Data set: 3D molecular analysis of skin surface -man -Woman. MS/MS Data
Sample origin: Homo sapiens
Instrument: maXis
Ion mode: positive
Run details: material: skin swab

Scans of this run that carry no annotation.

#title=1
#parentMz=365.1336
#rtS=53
mz, intensity
309.0928, 100
252.1517, 88
335.1833, 80
154.9779, 79
273.1070, 79
281.1350, 79
251.1161, 77
151.9991, 71
252.9677, 66
341.9585, 59

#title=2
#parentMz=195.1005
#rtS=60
mz, intensity
163.0357, 100
193.1209, 79
179.0917, 61
179.0773, 54
193.0822, 50
179.0861, 46
153.0907, 45
177.0009, 45
184.9474, 43
176.1625, 42

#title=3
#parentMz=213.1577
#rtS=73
mz, intensity
213.1615, 100
193.1648, 48
189.0897, 47
125.0581, 44
117.1068, 40
162.1375, 37
199.1640, 35
169.1301, 34
167.1197, 33
149.0588, 31

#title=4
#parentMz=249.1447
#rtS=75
mz, intensity
249.1411, 100
115.0567, 50
121.0684, 42
221.1040, 42
195.0588, 41
206.0192, 41
167.9416, 39
96.9735, 38
230.9361, 38
247.0760, 37

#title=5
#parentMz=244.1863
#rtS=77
mz, intensity
203.0287, 100
113.0058, 52
156.9338, 48
188.1440, 47
215.0260, 46
204.9721, 43
154.9851, 41
199.0598, 37
178.0056, 36
227.1648, 33

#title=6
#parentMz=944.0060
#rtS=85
mz, intensity
609.2991, 100
637.2631, 94
716.0826, 88
769.4008, 83
282.0999, 75
706.8134, 73
460.6990, 60
559.8262, 58
890.5136, 54
500.8358, 52

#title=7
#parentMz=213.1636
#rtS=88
mz, intensity
169.1326, 100
211.0917, 52
167.0991, 46
194.9380, 44
171.1134, 43
153.0534, 41
127.0850, 40
153.1026, 34
128.9835, 32
167.0631, 24

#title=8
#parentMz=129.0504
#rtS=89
mz, intensity
127.0401, 100
111.9503, 84
127.0805, 67

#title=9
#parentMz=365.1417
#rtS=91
mz, intensity
192.1014, 100
138.0530, 82
199.0684, 82
293.9047, 72
217.0154, 69
326.1459, 65
346.1707, 65
307.0629, 63
92.0037, 62
248.0595, 62

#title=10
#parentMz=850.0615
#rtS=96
mz, intensity
808.0228, 100
738.2914, 84
766.0421, 82
807.9813, 82
651.0890, 77
413.9077, 72
560.3112, 65
753.6155, 65
709.1699, 60
265.1560, 56

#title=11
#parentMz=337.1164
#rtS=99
mz, intensity
284.7064, 100
313.1574, 96
225.1173, 86
118.1407, 76
335.3647, 71
263.1566, 69
301.0271, 69
224.7531, 67
261.1425, 65
233.0793, 57

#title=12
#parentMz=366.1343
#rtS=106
mz, intensity
366.1364, 100
353.0182, 45
228.0629, 35
249.1455, 34
197.0433, 33
359.2458, 32
316.8497, 31
323.0979, 30
233.1467, 30
223.2344, 28
